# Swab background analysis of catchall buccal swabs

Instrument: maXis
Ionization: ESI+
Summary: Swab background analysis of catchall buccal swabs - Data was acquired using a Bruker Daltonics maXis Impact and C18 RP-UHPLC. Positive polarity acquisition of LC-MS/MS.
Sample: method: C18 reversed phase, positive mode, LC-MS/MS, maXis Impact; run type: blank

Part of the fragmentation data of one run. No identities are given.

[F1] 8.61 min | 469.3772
mass, I(rel) (%)
469.377, 100
287.176, 40
96.081, 17
401.133, 15
466.531, 15
467.542, 15
288.174, 14
350.107, 14
243.087, 13
421.363, 13
189.098, 13
184.131, 12
467.251, 12
186.051, 12
315.155, 12
320.303, 12
254.095, 12
429.293, 12
159.044, 11
337.145, 11
171.013, 11
451.255, 11
466.362, 11
467.408, 11
251.178, 11
253.158, 11
397.209, 11
467.176, 10
87.043, 10
177.104, 10
155.009, 10
174.108, 10
265.069, 10
189.167, 9
285.165, 9
152.089, 9

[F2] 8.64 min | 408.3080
mass, I(rel) (%)
250.178, 100
178.121, 25
192.137, 20
206.151, 18
266.171, 14
108.042, 13
94.026, 13
251.183, 12
150.086, 12
136.075, 10
221.175, 9
151.097, 9
220.167, 8
248.163, 8
278.206, 6
122.056, 6
179.120, 6
123.068, 6
249.160, 6
164.105, 5
267.173, 5
81.021, 5
117.075, 4
137.078, 4
86.096, 4
206.123, 4
151.037, 4
211.154, 4
250.210, 4
193.141, 3
236.167, 3
281.837, 3
168.096, 3
308.972, 3
152.011, 3
186.114, 3

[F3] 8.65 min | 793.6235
mass, I(rel) (%)
250.178, 100
221.175, 92
266.172, 30
251.181, 21
164.105, 19
222.181, 16
362.303, 15
206.151, 15
184.074, 13
178.120, 10
220.168, 10
150.089, 8
192.137, 8
151.093, 7
408.309, 7
136.073, 6
267.177, 5
605.538, 5
146.983, 5
249.167, 5
248.161, 5
363.307, 5
179.128, 4
108.042, 4
294.170, 4
295.174, 4
137.080, 3
223.190, 3
409.309, 3
86.097, 3
193.142, 3
206.115, 3

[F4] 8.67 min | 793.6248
mass, I(rel) (%)
250.178, 100
221.175, 78
222.179, 24
266.172, 23
184.074, 20
206.151, 17
605.541, 16
220.168, 15
251.182, 15
94.027, 13
122.058, 12
178.120, 12
362.304, 11
192.137, 10
727.561, 10
136.072, 10
248.162, 9
267.175, 8
408.310, 7
137.079, 7
179.135, 6
123.068, 6
108.041, 6
146.982, 5
465.227, 5
612.496, 5
294.166, 5
193.136, 5
150.088, 5
606.547, 5
252.180, 5
278.209, 5
249.172, 4
165.109, 4
732.506, 4
521.273, 4

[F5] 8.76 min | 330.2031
mass, I(rel) (%)
165.114, 100
148.089, 52
124.087, 52
207.124, 31
230.142, 30
189.111, 23
125.088, 21
125.069, 17
231.142, 15
107.060, 14
166.104, 12
132.088, 11
158.959, 11
206.145, 10
167.115, 10
208.113, 9
158.994, 9
149.071, 9
167.087, 9
83.063, 9
212.876, 9
162.909, 9
252.115, 9
290.118, 9
113.093, 9
232.146, 9
213.132, 8
255.126, 8
271.169, 8
102.093, 8
208.887, 8
126.126, 8
212.233, 8
231.121, 8
172.081, 8
130.993, 7

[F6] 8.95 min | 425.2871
mass, I(rel) (%)
425.285, 100
255.139, 10
201.076, 8
200.077, 7
172.098, 7
184.078, 7
170.998, 6
181.119, 6
259.137, 6
185.015, 6
282.138, 6
131.086, 5
98.985, 5
174.989, 5
216.103, 5
287.095, 5
325.329, 5
345.177, 5
286.853, 5
366.180, 5
163.000, 5
215.003, 5
173.019, 5
182.083, 5
216.975, 4
220.979, 4
256.182, 4
202.112, 4
254.098, 4
149.083, 4
184.879, 4
315.132, 4
312.322, 4
164.078, 4
265.082, 4
167.128, 4

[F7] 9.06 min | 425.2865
mass, I(rel) (%)
425.286, 100
189.008, 13
163.155, 13
324.326, 10
186.111, 10
206.129, 10
351.299, 9
155.070, 9
320.154, 9
196.968, 9
384.182, 9
167.061, 8
366.203, 8
226.134, 7
207.138, 7
326.859, 7
124.997, 7
249.226, 7
310.792, 7
325.189, 7
184.074, 7
341.916, 7
310.172, 7
352.276, 7
423.202, 6
184.987, 6
423.293, 6
381.323, 6
165.157, 6
279.147, 6
330.907, 6
172.092, 5
317.275, 5
360.046, 5
423.443, 5

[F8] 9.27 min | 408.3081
mass, I(rel) (%)
250.178, 100
178.119, 65
206.152, 55
137.081, 42
108.041, 37
192.136, 36
150.087, 33
266.170, 33
151.098, 31
251.185, 30
161.137, 29
140.072, 28
220.167, 28
266.144, 28
179.124, 27
149.100, 26
175.157, 26
279.101, 26
356.911, 26
179.997, 24
215.125, 23
350.803, 23
252.191, 23
342.262, 23
352.171, 23
136.074, 22
406.210, 21
124.076, 21
390.167, 21
89.062, 21
214.251, 21
242.280, 21
287.178, 21
232.983, 20
173.100, 19
212.235, 19

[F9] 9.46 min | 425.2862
mass, I(rel) (%)
425.288, 100
172.995, 11
189.008, 11
360.182, 11
143.007, 11
241.101, 11
95.062, 10
140.110, 10
177.093, 10
114.092, 9
172.094, 9
272.140, 9
364.083, 8
144.997, 8
187.120, 8
97.103, 8
168.008, 8
174.991, 8
226.185, 8
118.965, 8
301.149, 8
398.188, 8
347.079, 7
337.270, 7
87.045, 7
160.989, 7
199.001, 7
377.219, 7
197.001, 7
312.189, 7
320.303, 7
324.322, 7
351.306, 7
311.304, 6
408.377, 6
365.192, 6

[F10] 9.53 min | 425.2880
mass, I(rel) (%)
425.286, 100
95.089, 12
254.102, 11
87.043, 11
109.104, 10
150.027, 9
225.133, 9
275.073, 9
146.991, 9
169.100, 8
287.796, 8
281.224, 8
132.999, 8
309.137, 8
367.189, 8
126.088, 8
422.303, 8
286.823, 8
188.099, 7
210.119, 7
210.078, 7
257.172, 7
381.142, 7
189.004, 7
284.809, 6
167.072, 6
173.100, 6
368.172, 6
423.194, 6
134.062, 6
185.171, 6
377.176, 6
198.091, 6
292.126, 6
342.192, 6
312.150, 6

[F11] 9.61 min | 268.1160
mass, I(rel) (%)
186.111, 100
101.059, 97
87.046, 71
172.098, 35
126.093, 27
196.062, 20
213.112, 17
98.986, 16
77.039, 15
112.079, 14
227.087, 13
111.048, 13
228.114, 12
104.049, 12
157.077, 12
195.053, 12
107.061, 11
120.083, 11
135.066, 11
253.120, 11
119.059, 10
164.078, 10
167.993, 10
147.814, 10
161.077, 10
184.182, 10
181.132, 10
189.111, 10
196.101, 10
177.130, 10
66.924, 9
165.081, 9
201.091, 9
101.093, 9
229.160, 9
158.156, 9

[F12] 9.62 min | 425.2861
mass, I(rel) (%)
425.284, 100
172.097, 25
423.344, 10
157.005, 9
285.189, 9
423.197, 9
93.071, 9
170.159, 8
242.848, 8
124.087, 8
272.146, 8
386.086, 8
201.057, 8
312.175, 8
138.126, 7
254.247, 7
101.069, 7
231.082, 7
254.102, 7
312.326, 7
177.112, 7
250.137, 7
255.098, 7
332.095, 7
364.208, 6
370.224, 6
267.148, 6
268.124, 6
365.195, 6
363.306, 6
124.025, 6
173.006, 6
423.427, 6
223.112, 6
271.963, 6
201.023, 6
